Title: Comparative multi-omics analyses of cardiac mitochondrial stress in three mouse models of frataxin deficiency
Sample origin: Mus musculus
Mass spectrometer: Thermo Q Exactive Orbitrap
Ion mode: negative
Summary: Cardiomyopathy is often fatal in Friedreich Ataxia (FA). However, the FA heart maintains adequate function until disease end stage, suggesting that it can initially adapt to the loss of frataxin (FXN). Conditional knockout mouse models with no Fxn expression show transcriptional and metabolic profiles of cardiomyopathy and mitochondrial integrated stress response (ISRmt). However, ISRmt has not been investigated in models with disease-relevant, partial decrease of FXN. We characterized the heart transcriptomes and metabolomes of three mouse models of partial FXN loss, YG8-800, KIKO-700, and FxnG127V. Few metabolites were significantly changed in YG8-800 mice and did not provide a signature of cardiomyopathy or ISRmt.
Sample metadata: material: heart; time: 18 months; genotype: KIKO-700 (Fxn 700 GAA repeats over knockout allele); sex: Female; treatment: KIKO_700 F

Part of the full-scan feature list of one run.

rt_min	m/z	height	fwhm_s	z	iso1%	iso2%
2.89	216.088	2.9e4	12	-	-	-
2.89	329.233	1.7e4	8	-	-	-
2.89	186.933	1.6e4	42	-	-	-
2.89	198.041	1.5e4	132	-	-	-
2.91	187.097	1.0e5	8	-	-	-
2.91	144.992	9.6e4	7	-	-	-
2.91	230.049	6.1e4	5	-	-	-
2.91	170.082	2.4e4	37	-	-	-
2.91	274.075	2.4e4	8	-	-	-
2.91	200.129	2.2e4	12	-	-	-
2.91	139.076	1.5e4	5	-	-	-
2.91	200.056	1.4e4	110	-	-	-
2.91	170.011	1.4e4	29	-	-	-
2.91	83.014	1.3e4	19	-	-	-
2.94	171.103	1.3e5	19	1	11	-
2.94	190.108	9.5e4	5	-	-	-
2.94	241.073	6.5e4	11	-	-	-
2.94	229.144	3.3e4	7	-	-	-
2.94	203.002	3.2e4	7	-	-	-
2.94	183.102	3.1e4	9	-	-	-
2.94	198.113	2.1e4	7	-	-	-
2.94	189.113	2.1e4	11	-	-	-
2.94	186.077	1.7e4	21	-	-	-
2.94	227.129	1.5e4	5	-	-	-
2.94	166.993	1.4e4	144	-	-	-
2.94	167.071	1.3e4	8	-	-	-
2.96	185.028	9.3e4	8	-	-	-
2.96	188.039	8.2e4	4	-	-	-
2.96	169.087	7.6e4	7	-	-	-
2.96	141.092	4.1e4	20	-	-	-
2.96	187.134	4.1e4	8	-	-	-
2.96	127.076	3.6e4	12	-	-	-
2.96	232.082	2.4e4	30	-	-	-
2.96	186.113	2.2e4	7	-	-	-
2.96	199.097	2.2e4	27	-	-	-
2.96	213.113	2.0e4	11	-	-	-
2.98	369.228	8.1e4	8	1	29	-
2.98	331.191	3.8e4	7	-	-	-
2.98	175.097	2.5e4	9	-	-	-
3.00	211.134	3.4e4	12	-	-	-
3.00	228.160	3.1e4	8	-	-	-
3.00	207.012	2.3e4	9	-	-	-
3.02	232.065	6.5e4	15	-	-	-
3.02	132.982	2.2e4	83	-	-	-
3.02	148.999	1.6e4	30	-	-	-
3.05	181.009	5.8e4	139	-	-	-
3.07	222.937	2.0e4	152	-	-	-
3.07	163.999	1.7e4	168	-	-	-
3.07	291.027	1.5e4	30	-	-	-
3.07	119.039	1.4e4	24	-	-	-
3.07	180.926	1.2e4	5	-	-	-
3.11	116.043	1.3e4	21	-	-	-
3.14	112.981	6.5e4	7	-	-	-
3.14	254.013	3.5e4	20	-	-	-
3.14	157.014	1.6e4	100	-	-	-
3.14	124.015	1.5e4	13	-	-	-
3.14	112.980	1.4e4	18	-	-	-
3.16	197.963	9.7e4	14	-	-	-
3.16	194.988	6.6e4	21	-	-	-
3.16	174.986	4.6e4	22	-	-	-
3.16	356.103	3.4e4	28	-	-	-
3.16	170.944	2.6e4	18	-	-	-
3.16	112.953	2.5e4	21	-	-	-
3.16	112.991	2.3e4	18	-	-	-
3.16	144.045	1.5e4	74	-	-	-
3.16	199.061	1.3e4	19	-	-	-
3.18	112.990	5.3e4	22	-	-	-
3.18	257.969	3.9e4	18	-	-	-
3.18	109.001	3.8e4	48	-	-	-
3.18	177.048	1.4e4	16	-	-	-
3.18	191.010	1.4e4	72	-	-	-
3.18	167.021	1.3e4	11	-	-	-
3.18	145.025	1.2e4	13	-	-	-
3.22	150.042	3.8e4	72	-	-	-
3.22	151.008	1.8e4	33	-	-	-
3.22	131.054	1.6e4	15	-	-	-
3.22	248.960	1.4e4	11	-	-	-
3.25	109.001	4.6e4	14	-	-	-
3.25	226.978	3.5e4	17	-	-	-
3.25	162.982	1.3e4	47	-	-	-
3.27	173.994	3.5e4	20	-	-	-
3.27	112.955	2.0e4	13	-	-	-
3.27	128.031	1.8e4	14	-	-	-
3.29	154.025	3.8e4	18	-	-	-
3.29	210.054	1.8e4	20	-	-	-
3.31	174.077	1.4e4	20	-	-	-
3.33	336.037	1.2e5	35	1	20	-
3.33	132.038	1.6e4	46	-	-	-
3.33	119.025	1.6e4	62	-	-	-
3.33	96.987	1.3e4	28	-	-	-
3.35	177.048	1.6e4	22	-	-	-
3.35	151.021	1.5e4	5	-	-	-
3.38	154.025	3.9e4	8	-	-	-
3.42	162.894	1.8e4	20	-	-	-
3.42	160.897	1.6e4	16	-	-	-
3.42	152.071	1.4e4	36	-	-	-
3.42	338.033	1.3e4	13	-	-	-
3.44	106.981	1.4e4	54	-	-	-
3.46	135.056	1.4e4	92	-	-	-
3.46	137.010	1.3e4	16	-	-	-
3.46	427.053	1.3e4	12	-	-	-
3.48	125.007	1.3e4	9	-	-	-
3.48	166.062	1.3e4	17	-	-	-
3.53	116.907	3.8e4	22	-	-	-
3.53	118.904	3.7e4	21	-	-	-
3.53	112.055	1.9e4	80	-	-	-
3.53	150.044	1.7e4	17	-	-	-
3.53	278.063	1.6e4	16	-	-	-
3.55	183.077	1.5e4	90	-	-	-
3.55	151.008	1.5e4	18	-	-	-
3.57	149.988	8.7e4	81	-	-	-
3.57	208.065	5.3e4	24	-	-	-
3.57	109.000	4.4e4	38	-	-	-
3.57	174.023	2.9e4	25	-	-	-
3.57	193.050	1.8e4	50	-	-	-
3.57	143.054	1.6e4	153	-	-	-
3.57	107.956	1.6e4	95	-	-	-
3.57	253.093	1.3e4	11	-	-	-
3.59	304.078	5.6e4	29	-	-	-
3.59	176.093	3.1e4	26	-	-	-
3.59	112.023	2.0e4	11	-	-	-
3.59	116.080	1.8e4	41	-	-	-
3.62	301.104	1.0e5	28	-	-	-
3.62	279.057	4.1e4	25	-	-	-
3.62	112.988	2.5e4	96	-	-	-
3.62	187.072	1.2e4	26	-	-	-
3.64	277.059	1.3e5	28	-	-	-
3.64	138.028	2.6e4	28	-	-	-
3.64	204.970	1.7e4	126	-	-	-
3.64	151.021	1.4e4	23	-	-	-
3.66	177.048	1.7e4	16	-	-	-
3.66	131.054	1.4e4	13	-	-	-
3.66	140.018	1.3e4	15	-	-	-
3.68	132.057	1.4e4	5	-	-	-
3.70	112.023	2.4e4	21	-	-	-
3.70	128.031	2.1e4	22	-	-	-
3.70	151.008	1.4e4	17	-	-	-
3.73	225.040	1.3e4	16	-	-	-
3.73	128.018	1.2e4	13	-	-	-
3.75	98.949	6.5e4	13	-	-	-
3.75	100.946	2.7e4	13	-	-	-
3.75	242.086	2.0e4	20	-	-	-
3.75	302.107	1.7e4	22	-	-	-
3.75	209.949	1.4e4	19	-	-	-
3.75	137.010	1.3e4	17	-	-	-
3.75	154.037	1.2e4	20	-	-	-
3.77	205.035	1.5e4	52	-	-	-
3.77	152.884	1.3e4	20	-	-	-
3.79	246.057	1.4e4	42	-	-	-
3.82	149.061	9.6e4	41	-	-	-
3.82	148.077	1.6e4	19	-	-	-
3.84	220.082	2.5e4	27	-	-	-
3.84	211.072	2.4e4	25	-	-	-
3.84	253.018	2.3e4	20	-	-	-
3.84	177.048	1.8e4	9	-	-	-
3.84	138.039	1.3e4	29	-	-	-
3.84	154.993	1.3e4	39	-	-	-
3.86	199.072	1.3e4	78	-	-	-
3.88	177.905	1.6e4	77	-	-	-
3.90	121.041	4.4e4	36	-	-	-
3.90	148.999	1.3e4	33	-	-	-
3.95	217.035	1.5e4	80	-	-	-
3.95	141.023	1.3e4	19	-	-	-
3.97	128.040	2.2e4	66	-	-	-
3.97	177.047	1.7e4	20	-	-	-
3.97	157.033	1.5e4	85	-	-	-
3.97	183.066	1.3e4	12	-	-	-
3.97	195.030	1.2e4	44	-	-	-
3.99	206.082	1.7e4	48	-	-	-
3.99	164.046	1.5e4	65	-	-	-
4.02	94.925	3.7e4	160	-	-	-
4.02	74.962	1.4e4	97	-	-	-
4.04	202.108	3.1e4	31	-	-	-
4.04	248.079	2.5e4	27	-	-	-
4.04	308.100	2.0e4	24	-	-	-
4.04	236.093	1.5e4	31	-	-	-
4.04	151.021	1.4e4	20	-	-	-
4.04	119.025	1.3e4	24	-	-	-
4.06	138.031	4.8e4	68	-	-	-
4.06	109.001	3.8e4	44	-	-	-
4.06	127.034	1.6e4	254	-	-	-
4.06	150.886	1.2e4	23	-	-	-
4.10	213.044	3.1e4	21	-	-	-
4.10	128.031	1.8e4	16	-	-	-
4.10	187.061	1.5e4	40	-	-	-
4.10	194.955	1.3e4	9	-	-	-
4.10	269.249	1.3e4	47	-	-	-
4.13	149.989	7.9e4	57	-	-	-
4.13	177.032	2.7e4	130	-	-	-
4.13	112.023	2.1e4	16	-	-	-
4.13	107.008	1.5e4	106	-	-	-
4.13	170.011	1.4e4	52	-	-	-
4.13	100.012	1.3e4	33	-	-	-
4.15	121.944	8.8e4	174	-	-	-
4.15	106.981	1.4e4	32	-	-	-
4.15	204.000	1.3e4	39	-	-	-
4.15	154.037	1.3e4	32	-	-	-
4.15	162.982	1.2e4	20	-	-	-
4.17	205.025	1.4e4	123	-	-	-
4.17	159.041	1.4e4	56	-	-	-
4.17	187.072	1.3e4	39	-	-	-
4.17	138.067	1.3e4	31	-	-	-
4.17	138.039	1.2e4	27	-	-	-
4.22	167.021	1.3e4	20	-	-	-
4.24	149.977	1.8e4	65	-	-	-
4.24	204.066	1.5e4	29	-	-	-
4.24	148.970	1.4e4	102	-	-	-
4.26	151.008	1.4e4	53	-	-	-
4.26	148.999	1.3e4	41	-	-	-
4.26	136.049	1.3e4	8	-	-	-
4.26	203.046	1.3e4	75	-	-	-
4.26	131.054	1.2e4	39	-	-	-
4.28	149.988	8.0e4	43	-	-	-
4.28	109.001	4.1e4	40	-	-	-
4.28	128.030	2.0e4	92	-	-	-
4.28	125.044	1.4e4	28	-	-	-
4.31	234.098	1.3e5	37	-	-	-
4.31	277.144	1.5e4	76	-	-	-
4.31	119.025	1.3e4	12	-	-	-
4.35	92.928	6.1e4	122	-	-	-
4.37	150.044	1.9e4	27	-	-	-
4.37	174.077	1.8e4	41	-	-	-
4.37	177.048	1.8e4	27	-	-	-
4.37	253.093	1.3e4	12	-	-	-
4.39	303.037	1.8e4	122	-	-	-
4.39	119.039	1.5e4	48	-	-	-
4.39	166.062	1.3e4	25	-	-	-
4.39	235.102	1.2e4	19	-	-	-
4.42	128.038	4.0e4	9	-	-	-
4.44	149.989	7.9e4	29	-	-	-
4.44	125.900	6.5e4	5	-	-	-
4.44	146.908	5.5e4	19	-	-	-
4.44	150.002	2.8e4	43	-	-	-
4.44	128.031	1.9e4	16	-	-	-
4.46	127.897	3.6e4	19	-	-	-
4.46	119.025	1.5e4	48	-	-	-
4.46	189.040	1.3e4	56	-	-	-
4.46	199.134	1.2e4	12	-	-	-
4.48	138.031	5.0e4	49	-	-	-
4.48	220.029	2.6e4	19	-	-	-
4.48	261.134	2.3e4	33	-	-	-
4.48	225.796	1.5e4	16	-	-	-
4.48	160.868	1.4e4	13	-	-	-
4.48	109.035	1.2e4	9	-	-	-
4.48	246.057	1.2e4	8	-	-	-
4.51	147.946	6.3e4	20	-	-	-
4.51	169.834	2.9e4	41	-	-	-
4.51	158.871	1.9e4	17	-	-	-
4.51	191.010	1.3e4	50	-	-	-
4.53	160.040	6.2e4	28	-	-	-
4.53	121.041	3.4e4	8	-	-	-
4.53	212.835	2.5e4	16	-	-	-
4.53	103.957	2.5e4	19	-	-	-
4.53	195.933	1.7e4	51	-	-	-
4.53	238.927	1.6e4	17	-	-	-
4.55	205.867	2.8e4	13	-	-	-
4.55	214.833	2.7e4	17	-	-	-
4.55	258.984	1.4e4	51	-	-	-
4.57	125.900	8.4e4	13	-	-	-
4.57	122.072	4.6e4	99	-	-	-
4.57	223.798	2.9e4	19	-	-	-
4.57	221.800	2.5e4	16	-	-	-
4.57	203.869	2.4e4	15	-	-	-
4.59	172.098	3.8e4	31	-	-	-
4.59	148.906	2.1e4	21	-	-	-
4.59	220.082	1.8e4	28	-	-	-
4.59	160.999	1.5e4	109	-	-	-
4.59	134.865	1.4e4	31	-	-	-
4.59	187.015	1.3e4	9	-	-	-
4.62	109.001	3.6e4	49	-	-	-
4.62	132.868	2.4e4	45	-	-	-
4.64	183.066	1.1e5	17	1	13	-
4.64	290.063	5.1e4	19	-	-	-
4.64	149.945	4.5e4	49	-	-	-
4.64	154.026	4.5e4	108	-	-	-
4.64	106.041	1.6e4	11	-	-	-
4.64	151.021	1.4e4	21	-	-	-
4.64	149.977	1.3e4	30	-	-	-
4.64	239.059	1.2e4	11	-	-	-
4.66	227.067	1.3e5	17	-	-	-
4.66	263.044	1.3e5	20	-	-	-
4.66	287.088	6.9e4	19	-	-	-
4.66	265.041	4.2e4	17	-	-	-
4.66	291.027	1.3e4	72	-	-	-
4.66	204.000	1.3e4	22	-	-	-
4.66	150.948	1.3e4	60	-	-	-
4.68	141.023	1.4e4	11	-	-	-
4.73	193.022	2.0e4	12	-	-	-
4.75	198.054	9.6e4	18	-	-	-
4.75	222.098	7.6e4	18	-	-	-
4.75	112.056	1.9e4	35	-	-	-
4.75	145.025	1.3e4	48	-	-	-
4.77	172.830	3.8e4	34	-	-	-
4.77	200.051	3.2e4	20	-	-	-
4.77	112.017	1.9e4	18	-	-	-
4.77	168.978	1.7e4	11	-	-	-
4.79	225.073	1.4e4	8	-	-	-
4.79	151.008	1.4e4	31	-	-	-
4.82	193.070	2.3e4	22	-	-	-
4.82	147.066	2.1e4	16	-	-	-
4.82	192.103	2.1e4	61	-	-	-
4.82	109.009	1.7e4	47	-	-	-
4.82	177.034	1.7e4	111	-	-	-
4.82	119.031	1.4e4	31	-	-	-
4.82	120.066	1.4e4	13	-	-	-
4.86	155.010	1.3e4	21	-	-	-
4.88	203.092	1.9e4	20	-	-	-
4.90	110.001	3.7e4	16	-	-	-
4.92	150.001	9.2e4	63	-	-	-
4.92	170.833	7.3e4	33	-	-	-
4.92	168.836	4.9e4	34	-	-	-
4.92	109.008	4.1e4	56	-	-	-
4.92	125.900	2.7e4	14	-	-	-
4.92	167.837	2.5e4	38	-	-	-
4.92	128.040	2.1e4	46	-	-	-
4.92	119.039	1.8e4	31	-	-	-
4.92	166.025	1.7e4	114	-	-	-
4.92	150.004	1.6e4	49	-	-	-
4.92	174.829	1.5e4	26	-	-	-
4.92	125.047	1.3e4	28	-	-	-
4.92	151.021	1.3e4	9	-	-	-
4.95	266.041	3.1e4	23	-	-	-
4.95	291.027	1.6e4	17	-	-	-
4.95	194.988	1.3e4	39	-	-	-
4.95	322.003	1.3e4	17	-	-	-
4.95	144.992	1.3e4	31	-	-	-
4.95	145.062	1.2e4	27	-	-	-
4.97	291.063	1.1e5	22	-	-	-
4.97	264.044	8.9e4	22	-	-	-
4.97	238.087	3.3e4	21	-	-	-
4.97	290.068	2.9e4	17	-	-	-
4.97	328.081	1.9e4	16	-	-	-
4.97	206.093	1.8e4	13	-	-	-
4.97	427.053	1.2e4	19	-	-	-
4.99	220.065	1.7e4	13	-	-	-
4.99	349.021	1.5e4	18	-	-	-
4.99	346.047	1.4e4	17	-	-	-
4.99	256.996	1.3e4	32	-	-	-
4.99	159.041	1.3e4	14	-	-	-
5.01	288.089	7.3e4	21	-	-	-
5.01	246.078	2.8e4	19	-	-	-
5.01	269.081	2.6e4	19	-	-	-
5.01	364.075	2.0e4	21	-	-	-
5.01	160.061	1.8e4	157	-	-	-
5.01	117.075	1.3e4	20	-	-	-
5.03	435.160	5.1e4	13	-	-	-
5.03	413.178	5.0e4	13	-	-	-
5.03	159.102	3.8e4	26	-	-	-
5.03	109.034	1.8e4	24	-	-	-
5.03	207.085	1.7e4	16	-	-	-
5.03	218.122	1.6e4	19	-	-	-
5.03	209.949	1.5e4	16	-	-	-
5.03	128.018	1.4e4	16	-	-	-
5.05	155.002	1.2e5	60	-	-	-
5.05	149.988	6.9e4	24	-	-	-
5.05	109.000	3.7e4	29	-	-	-
5.05	108.020	1.7e4	145	-	-	-
5.05	154.993	1.6e4	22	-	-	-
5.05	151.021	1.4e4	10	-	-	-
5.05	166.062	1.2e4	17	-	-	-
5.08	110.001	3.4e4	27	-	-	-
5.08	198.041	1.5e4	21	-	-	-
5.08	109.010	1.5e4	9	-	-	-
5.10	112.048	1.7e4	49	-	-	-
5.10	154.037	1.4e4	32	-	-	-
5.12	258.984	1.7e4	11	-	-	-
5.12	178.978	1.7e4	84	-	-	-
5.12	370.091	1.6e4	17	-	-	-
5.14	226.049	3.6e4	17	-	-	-
5.14	119.976	1.6e4	19	-	-	-
5.14	144.038	1.6e4	39	-	-	-
5.14	119.030	1.5e4	179	-	-	-
5.14	301.056	1.4e4	13	-	-	-
5.16	473.182	8.9e4	11	1	18	-
5.16	186.150	1.4e4	10	-	-	-
5.16	83.014	1.2e4	30	-	-	-
5.18	301.981	1.8e4	6	-	-	-
5.18	365.031	1.7e4	15	-	-	-
5.18	389.291	1.6e4	10	-	-	-
5.18	290.161	1.5e4	10	-	-	-
5.18	157.014	1.5e4	34	-	-	-
5.18	205.035	1.5e4	13	-	-	-
5.18	198.077	1.3e4	27	-	-	-
5.20	188.002	6.0e4	15	-	-	-
5.20	250.093	4.1e4	17	-	-	-
5.20	176.981	3.8e4	61	-	-	-
5.20	125.900	3.0e4	33	-	-	-
5.20	557.257	2.0e4	12	-	-	-
5.20	168.989	1.5e4	21	-	-	-
5.22	87.045	7.7e4	25	-	-	-
5.22	158.118	4.1e4	12	-	-	-
5.22	135.012	3.8e4	15	-	-	-
5.22	126.936	2.3e4	16	-	-	-
5.22	149.947	2.3e4	24	-	-	-
5.22	96.987	2.0e4	97	-	-	-
5.22	170.011	1.9e4	15	-	-	-
5.22	141.011	1.8e4	150	-	-	-
5.22	163.061	1.4e4	18	-	-	-
5.22	145.999	1.4e4	31	-	-	-
5.24	144.045	1.5e4	53	-	-	-
